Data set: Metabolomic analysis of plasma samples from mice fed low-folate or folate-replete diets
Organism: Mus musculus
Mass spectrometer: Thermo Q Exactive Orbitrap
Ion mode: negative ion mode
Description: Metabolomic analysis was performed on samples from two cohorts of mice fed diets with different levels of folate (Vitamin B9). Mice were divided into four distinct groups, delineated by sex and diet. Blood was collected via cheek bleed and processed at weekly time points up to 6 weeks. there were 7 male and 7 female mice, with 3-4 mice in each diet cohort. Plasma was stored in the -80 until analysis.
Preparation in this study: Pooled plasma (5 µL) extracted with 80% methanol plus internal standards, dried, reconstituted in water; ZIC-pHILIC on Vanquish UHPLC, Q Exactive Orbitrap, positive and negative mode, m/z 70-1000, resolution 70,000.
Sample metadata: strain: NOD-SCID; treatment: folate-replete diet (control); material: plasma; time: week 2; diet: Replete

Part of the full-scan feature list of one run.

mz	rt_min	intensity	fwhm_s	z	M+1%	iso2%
204.914	17.45	1.5e5	113	-	-	-
360.889	17.51	3.6e4	89	-	-	-
122.968	17.53	2.0e5	106	-	-	-
180.959	17.55	9.5e4	190	1	15	-
376.862	17.55	5.0e4	44	-	-	-
114.936	17.57	6.0e4	10	-	-	-
140.979	17.59	2.2e5	46	-	-	-
262.908	17.59	7.4e4	61	-	-	-
377.984	17.59	5.3e4	38	-	-	-
116.960	17.59	3.9e4	222	-	-	-
244.906	17.61	1.3e5	58	-	-	-
246.930	17.61	8.6e4	66	-	-	-
312.012	17.61	8.3e4	87	-	-	-
417.977	17.61	4.1e4	15	-	-	-
310.878	17.63	1.2e5	26	-	-	-
482.826	17.63	3.6e4	5	-	-	-
483.948	17.63	3.5e4	12	-	-	-
352.895	17.63	3.5e4	8	-	-	-
312.902	17.63	3.4e4	27	-	-	-
350.871	17.65	9.1e4	8	-	-	-
416.843	17.65	8.3e4	10	-	-	-
394.852	17.65	4.3e4	10	-	-	-
203.835	17.65	3.9e4	100	-	-	-
434.858	17.67	6.5e4	6	-	-	-
331.895	17.67	6.0e4	6	-	-	-
540.821	17.67	5.7e4	7	-	-	-
474.849	17.67	4.3e4	7	-	-	-
311.892	17.67	4.3e4	5	-	-	-
291.896	17.67	3.9e4	7	-	-	-
364.874	17.67	3.8e4	6	-	-	-
169.099	17.69	9.7e4	237	-	-	-
408.856	17.69	5.6e4	8	-	-	-
640.783	17.69	4.9e4	7	-	-	-
351.891	17.69	4.8e4	7	-	-	-
344.878	17.69	4.4e4	8	-	-	-
356.886	17.69	4.1e4	8	-	-	-
646.788	17.69	3.9e4	10	-	-	-
303.903	17.69	3.6e4	5	-	-	-
840.706	17.69	3.5e4	5	-	-	-
355.874	17.69	3.5e4	7	-	-	-
523.821	17.69	3.4e4	6	-	-	-
417.863	17.71	5.6e4	8	-	-	-
788.741	17.71	5.6e4	6	-	-	-
373.886	17.71	5.0e4	10	-	-	-
735.757	17.71	3.8e4	7	-	-	-
123.902	17.73	3.7e5	18	-	-	-
80.965	17.73	2.8e5	228	-	-	-
125.900	17.73	1.4e5	39	-	-	-
127.898	17.73	5.4e4	141	-	-	-
894.705	17.73	4.6e4	5	-	-	-
841.723	17.73	4.2e4	5	-	-	-
693.767	17.73	3.6e4	5	-	-	-
860.053	17.77	2.2e5	17	-	-	-
696.775	17.77	9.1e4	9	-	-	-
825.064	17.77	8.9e4	9	-	-	-
838.063	17.79	2.3e5	28	-	-	-
306.922	17.79	5.4e4	3	-	-	-
838.396	17.79	5.2e4	6	3	100	-
266.930	17.83	1.3e5	24	-	-	-
115.040	17.83	9.5e4	411	-	-	-
312.012	17.83	9.0e4	6	-	-	-
122.963	17.85	1.8e5	8	-	-	-
162.905	17.85	1.4e5	10	-	-	-
328.880	17.85	6.7e4	6	-	-	-
101.989	17.87	1.2e5	29	-	-	-
720.770	17.87	1.0e5	12	-	-	-
295.406	17.89	4.5e5	13	-	-	-
188.931	17.89	3.3e5	13	-	-	-
767.418	17.89	2.8e5	15	-	-	-
343.897	17.89	2.0e5	17	-	-	-
102.990	17.89	1.3e5	16	-	-	-
692.786	17.89	1.2e5	17	-	-	-
228.839	17.89	1.1e5	12	-	-	-
384.877	17.89	1.1e5	7	-	-	-
754.422	17.89	8.9e4	15	-	-	-
83.726	17.89	8.4e4	17	-	-	-
162.937	17.89	7.8e4	14	-	-	-
802.745	17.90	3.6e5	7	-	-	-
124.972	17.90	3.0e5	23	-	-	-
719.266	17.90	2.6e5	14	2	104	-
182.989	17.90	2.6e5	20	-	-	-
334.881	17.90	2.6e5	18	-	-	-
162.970	17.90	2.5e5	15	-	-	-
739.262	17.90	2.2e5	16	-	-	-
772.250	17.90	2.2e5	18	-	-	-
950.693	17.90	2.2e5	15	-	-	-
237.933	17.90	1.7e5	22	-	-	-
156.955	17.90	1.7e5	18	-	-	-
166.954	17.90	1.2e5	12	-	-	-
402.885	17.90	1.2e5	17	-	-	-
186.972	17.90	1.0e5	13	-	-	-
114.936	17.90	9.7e4	25	-	-	-
180.927	17.90	9.2e4	8	-	-	-
372.894	17.90	9.1e4	22	-	-	-
150.963	17.90	9.0e4	14	-	-	-
449.862	17.90	8.5e4	12	-	-	-
122.931	17.90	7.7e4	10	-	-	-
908.713	17.92	4.7e5	16	-	-	-
190.956	17.92	3.3e5	20	-	-	-
482.872	17.92	3.3e5	15	-	-	-
256.927	17.92	3.2e5	17	-	-	-
666.283	17.92	3.2e5	15	2	69	-
303.910	17.92	2.9e5	9	-	-	-
122.963	17.92	2.5e5	6	-	-	-
898.212	17.92	2.0e5	8	-	-	-
654.793	17.92	2.0e5	7	-	-	-
362.892	17.92	1.8e5	14	-	-	-
164.978	17.92	1.7e5	16	-	-	-
82.973	17.92	1.3e5	17	-	-	-
103.414	17.92	1.3e5	12	-	-	-
767.754	17.92	1.1e5	23	-	-	-
189.008	17.92	1.1e5	17	-	-	-
165.974	17.92	9.8e4	7	-	-	-
356.905	17.92	9.1e4	21	-	-	-
244.964	17.92	8.7e4	6	-	-	-
103.413	17.92	7.4e4	10	-	-	-
76.200	17.92	5.9e4	6	-	-	-
792.245	17.94	3.6e5	8	-	-	-
970.689	17.94	3.5e5	15	-	-	-
91.640	17.94	3.1e5	14	-	-	-
171.961	17.94	3.0e5	18	-	-	-
134.973	17.94	3.0e5	12	-	-	-
314.919	17.94	2.8e5	14	-	-	-
732.096	17.94	2.5e5	27	-	-	-
580.314	17.94	2.2e5	15	2	71	-
686.281	17.94	2.1e5	13	-	-	-
296.920	17.94	2.0e5	17	-	-	-
522.864	17.94	1.6e5	9	-	-	-
389.878	17.94	1.6e5	16	-	-	-
124.002	17.94	1.4e5	17	-	-	-
789.743	17.94	1.1e5	16	-	-	-
760.759	17.94	1.0e5	8	-	-	-
91.638	17.94	1.0e5	23	-	-	-
73.728	17.94	7.2e4	17	-	-	-
73.978	17.94	6.7e4	18	-	-	-
897.709	17.96	4.6e5	12	-	-	-
480.854	17.96	3.0e5	16	-	-	-
613.302	17.96	2.7e5	14	-	-	-
183.984	17.96	1.3e5	13	-	-	-
79.865	17.96	9.1e4	17	-	-	-
70.313	17.96	7.4e4	13	-	-	-
754.088	17.98	3.1e5	18	-	-	-
294.887	17.98	2.8e5	20	-	-	-
162.951	17.98	2.2e5	16	-	-	-
878.214	17.98	2.0e5	8	-	-	-
228.841	17.98	1.6e5	17	-	-	-
845.229	17.98	1.6e5	21	2	111	-
163.994	17.98	1.1e5	12	-	-	-
100.219	17.98	9.0e4	17	-	-	-
378.887	17.98	8.4e4	18	-	-	-
188.931	18.00	3.4e5	16	-	-	-
789.409	18.00	3.1e5	28	-	-	-
873.383	18.00	3.1e5	15	-	-	-
633.298	18.00	2.4e5	12	-	-	-
825.231	18.00	2.1e5	18	-	-	-
162.906	18.00	1.7e5	10	-	-	-
315.403	18.00	1.4e5	17	2	52	-
188.871	18.00	1.1e5	18	-	-	-
162.971	18.00	1.1e5	14	-	-	-
838.731	18.00	1.1e5	8	-	-	-
122.932	18.00	1.0e5	14	-	-	-
417.862	18.00	7.7e4	10	-	-	-
400.658	18.00	7.2e4	8	-	-	-
294.771	18.00	6.6e4	8	-	-	-
313.918	18.02	3.7e5	20	-	-	-
560.318	18.02	2.9e5	12	-	-	-
983.678	18.02	2.0e5	18	-	-	-
100.002	18.02	1.5e5	17	-	-	-
454.352	18.02	1.2e5	15	-	-	-
208.955	18.04	2.0e5	18	-	-	-
142.983	18.04	1.8e5	23	-	-	-
895.373	18.04	1.7e5	28	-	-	-
180.971	18.04	8.4e4	10	-	-	-
825.063	18.04	8.2e4	14	-	-	-
384.877	18.04	8.2e4	7	-	-	-
141.982	18.06	1.6e5	23	-	-	-
185.977	18.06	7.5e4	8	-	-	-
162.907	18.08	1.3e5	7	-	-	-
789.743	18.08	8.5e4	8	3	88	-
222.916	18.08	6.4e4	14	-	-	-
110.025	18.08	3.5e4	8	-	-	-
878.214	18.10	1.1e5	6	-	-	-
803.074	18.10	1.0e5	9	-	-	-
522.864	18.10	9.9e4	5	-	-	-
122.963	18.12	1.6e5	8	-	-	-
754.421	18.12	7.7e4	8	-	-	-
303.234	18.12	5.4e4	14	-	-	-
328.880	18.12	5.0e4	10	-	-	-
143.108	18.14	2.9e5	66	-	-	-
312.012	18.14	6.7e4	8	-	-	-
938.698	18.14	4.7e4	7	-	-	-
140.966	18.14	4.6e4	12	-	-	-
942.705	18.15	5.1e4	11	-	-	-
377.984	18.15	4.9e4	8	-	-	-
551.828	18.17	1.6e5	9	-	-	-
125.900	18.17	7.5e4	9	-	-	-
890.049	18.17	5.1e4	11	-	-	-
836.742	18.19	1.1e5	8	-	-	-
869.727	18.19	9.6e4	9	-	-	-
797.415	18.19	9.4e4	6	-	-	-
100.988	18.19	6.2e4	7	-	-	-
180.959	18.19	5.7e4	13	-	-	-
852.716	18.19	4.7e4	12	-	-	-
134.986	18.19	3.5e4	12	-	-	-
763.762	18.21	1.4e5	9	-	-	-
816.743	18.21	1.1e5	9	-	-	-
710.778	18.21	1.1e5	11	-	-	-
604.811	18.21	1.1e5	9	-	-	-
156.944	18.21	1.0e5	22	-	-	-
571.826	18.21	7.3e4	11	-	-	-
922.707	18.21	6.6e4	6	-	-	-
819.405	18.21	6.0e4	8	-	-	-
868.059	18.21	5.7e4	5	-	-	-
673.770	18.21	5.0e4	9	-	-	-
424.888	18.23	3.3e5	13	-	-	-
339.900	18.23	3.1e5	9	-	-	-
392.882	18.23	2.8e5	14	-	-	-
359.896	18.23	2.7e5	11	-	-	-
808.757	18.23	2.2e5	9	-	-	-
490.859	18.23	2.0e5	13	-	-	-
296.941	18.23	1.5e5	11	-	-	-
914.722	18.23	1.5e5	11	-	-	-
530.852	18.23	1.4e5	11	-	-	-
730.775	18.23	1.2e5	14	-	-	-
677.793	18.23	1.1e5	7	-	-	-
286.917	18.23	1.1e5	15	-	-	-
783.757	18.23	1.1e5	9	3	98	-
624.809	18.23	9.3e4	9	-	-	-
722.787	18.23	6.3e4	7	-	-	-
746.748	18.23	6.1e4	9	-	-	-
799.731	18.23	5.5e4	9	-	-	-
383.894	18.23	5.2e4	15	2	55	-
392.382	18.23	5.0e4	7	-	-	-
587.800	18.23	4.9e4	12	-	-	-
510.855	18.23	4.5e4	6	-	-	-
762.094	18.23	4.5e4	8	-	-	-
885.699	18.23	4.4e4	6	-	-	-
828.752	18.23	4.2e4	7	-	-	-
252.951	18.25	3.5e5	11	-	-	-
123.902	18.25	2.8e5	9	-	-	-
596.825	18.25	2.2e5	11	-	-	-
408.856	18.25	1.6e5	11	-	-	-
657.795	18.25	1.3e5	14	-	-	-
211.958	18.25	1.3e5	13	-	-	-
317.923	18.25	7.7e4	14	-	-	-
649.808	18.25	7.3e4	6	-	-	-
518.842	18.25	6.9e4	9	-	-	-
375.870	18.25	6.9e4	13	-	-	-
775.771	18.25	6.2e4	7	-	-	-
755.775	18.25	6.1e4	6	-	-	-
543.841	18.25	5.4e4	8	-	-	-
563.839	18.25	4.8e4	5	-	-	-
865.376	18.25	4.3e4	7	-	-	-
588.838	18.25	3.9e4	5	-	-	-
726.751	18.25	3.7e4	10	-	-	-
172.966	18.25	3.6e4	22	-	-	-
522.807	18.27	1.6e5	16	-	-	-
355.874	18.27	1.4e5	8	-	-	-
702.792	18.27	1.1e5	7	-	-	-
640.783	18.27	9.0e4	7	-	-	-
351.909	18.27	7.3e4	10	-	-	-
580.851	18.27	7.2e4	7	-	-	-
779.735	18.27	6.0e4	11	-	-	-
792.783	18.27	6.0e4	8	-	-	-
567.804	18.27	5.9e4	12	-	-	-
898.748	18.27	5.7e4	7	-	-	-
693.766	18.27	5.6e4	7	-	-	-
616.822	18.27	5.4e4	8	-	-	-
461.838	18.27	4.3e4	12	-	-	-
669.803	18.27	4.1e4	6	-	-	-
445.864	18.27	4.1e4	10	-	-	-
456.836	18.29	2.3e5	16	-	-	-
368.921	18.29	1.2e5	10	-	-	-
840.706	18.29	1.2e5	11	1	25	-
628.774	18.29	1.1e5	13	-	-	-
262.957	18.29	1.0e5	12	-	-	-
116.929	18.29	1.0e5	22	-	-	-
562.801	18.29	8.3e4	17	-	-	-
236.977	18.29	7.2e4	10	-	-	-
946.671	18.29	5.4e4	11	-	-	-
194.906	18.29	5.0e4	10	-	-	-
514.878	18.29	4.0e4	8	-	-	-
343.922	18.29	3.8e4	6	-	-	-
681.757	18.29	3.5e4	10	-	-	-
383.857	18.29	3.4e4	5	-	-	-
416.843	18.31	4.4e5	13	1	8	-
145.986	18.31	1.3e5	14	-	-	-
302.949	18.31	1.3e5	11	-	-	-
408.914	18.31	9.3e4	8	-	-	-
734.739	18.31	7.9e4	11	-	-	-
856.680	18.31	6.1e4	10	-	-	-
474.886	18.31	5.6e4	8	-	-	-
284.899	18.31	4.2e4	11	-	-	-
595.787	18.31	3.8e4	8	-	-	-
196.985	18.33	2.7e5	12	-	-	-
477.812	18.33	5.3e4	10	-	-	-
701.753	18.33	5.0e4	6	-	-	-
195.984	18.33	4.5e4	12	-	-	-
277.930	18.33	4.3e4	17	-	-	-
288.896	18.33	3.9e4	17	-	-	-
962.644	18.33	3.8e4	7	-	-	-
603.774	18.33	3.6e4	6	-	-	-
754.737	18.33	3.6e4	11	-	-	-
190.977	18.33	3.6e4	16	-	-	-
286.975	18.33	3.5e4	11	-	-	-
123.902	18.35	3.6e5	18	-	-	-
125.005	18.35	2.0e5	17	-	-	-
472.810	18.35	1.6e5	31	-	-	-
125.900	18.35	1.4e5	56	-	-	-
644.748	18.35	7.4e4	11	-	-	-
578.775	18.35	6.7e4	13	-	-	-
352.869	18.35	5.4e4	22	-	-	-
333.896	18.35	4.5e4	11	-	-	-
583.777	18.35	4.0e4	6	-	-	-
656.757	18.35	3.6e4	8	-	-	-
131.013	18.37	2.3e5	13	-	-	-
106.994	18.37	1.4e5	19	-	-	-
227.932	18.37	8.5e4	14	-	-	-
230.931	18.37	7.6e4	16	-	-	-
594.749	18.37	6.3e4	25	-	-	-
424.830	18.37	5.8e4	11	-	-	-
766.688	18.37	5.1e4	10	-	-	-
293.904	18.37	4.8e4	13	-	-	-
81.015	18.37	4.2e4	16	-	-	-
130.012	18.37	3.6e4	12	-	-	-
200.942	18.39	3.5e5	19	-	-	-
432.817	18.39	2.9e5	33	1	9	20
538.781	18.39	1.3e5	18	-	-	-
660.721	18.39	6.8e4	16	1	32	32
750.715	18.39	5.8e4	11	-	-	-
782.663	18.39	5.3e4	22	-	-	-
469.825	18.39	4.4e4	11	-	-	-
418.841	18.39	4.4e4	16	-	-	-
474.807	18.39	4.4e4	17	-	-	-
872.654	18.39	3.4e4	11	-	-	-
366.845	18.41	3.5e5	33	-	-	-
164.959	18.41	6.2e4	14	-	-	-
676.697	18.41	5.9e4	22	-	-	-
485.799	18.41	4.8e4	14	-	-	-
304.870	18.41	4.7e4	12	-	-	-
493.786	18.41	4.6e4	21	-	-	-
798.636	18.41	4.3e4	23	-	-	-
556.755	18.41	4.0e4	19	-	-	-
501.773	18.41	3.4e4	8	-	-	-
89.025	18.43	4.6e5	8	-	-	-
448.791	18.43	2.2e5	29	1	11	-
262.878	18.43	1.9e5	16	-	-	-
246.905	18.43	1.3e5	19	-	-	-
117.963	18.43	7.0e4	18	-	-	-
180.933	18.43	6.4e4	20	-	-	-
161.960	18.43	6.3e4	14	-	-	-
158.951	18.43	5.2e4	17	-	-	-
184.930	18.43	4.2e4	18	-	-	-
296.902	18.43	3.9e4	16	-	-	-
349.871	18.43	3.9e4	11	-	-	-
118.958	18.45	4.2e5	8	-	-	-
222.924	18.45	3.9e5	14	-	-	-
382.819	18.45	3.1e5	23	-	-	-
194.909	18.45	1.5e5	14	-	-	-
278.852	18.45	1.4e5	14	-	-	-
554.757	18.45	1.0e5	24	-	-	-
97.984	18.45	9.2e4	17	-	-	-
312.876	18.45	8.4e4	20	-	-	-
224.923	18.45	6.9e4	12	-	-	-
142.977	18.45	4.2e4	11	-	-	-
626.698	18.45	4.1e4	19	-	-	-
309.878	18.45	4.1e4	13	-	-	-
325.852	18.45	3.9e4	13	-	-	-
358.800	18.47	2.9e5	16	-	-	-
156.914	18.47	1.1e5	13	-	-	-
200.904	18.47	9.2e4	13	-	-	-
586.704	18.47	7.6e4	19	-	-	-
384.817	18.47	7.3e4	23	-	-	-
118.964	18.47	6.0e4	18	-	-	-
141.974	18.47	3.9e4	17	-	-	-
238.898	18.47	3.9e4	13	-	-	-
221.924	18.47	3.4e4	12	-	-	-
292.828	18.49	2.3e5	12	-	-	-
464.765	18.49	2.0e5	22	-	-	-
216.916	18.49	1.6e5	14	-	-	-
74.968	18.49	1.4e5	17	-	-	-
488.783	18.49	1.4e5	25	-	-	-
504.757	18.49	1.2e5	21	-	-	-
570.730	18.49	9.3e4	23	1	24	37
414.767	18.49	9.1e4	17	-	-	-
374.774	18.49	8.3e4	13	-	-	-
368.843	18.49	7.4e4	28	-	-	-
466.763	18.49	7.0e4	18	-	-	-
294.826	18.49	6.8e4	12	-	-	-
243.906	18.49	6.2e4	12	-	-	-
482.737	18.49	4.5e4	16	-	-	-
506.755	18.49	4.5e4	22	-	-	-
708.644	18.49	4.3e4	16	-	-	-
203.913	18.49	4.3e4	11	-	-	-
118.958	18.51	4.6e5	10	-	-	-
398.793	18.51	2.1e5	19	-	-	-
480.739	18.51	1.3e5	17	-	-	-
172.926	18.51	1.3e5	13	-	-	-
360.798	18.51	9.3e4	14	-	-	-
320.844	18.51	7.3e4	16	-	-	-
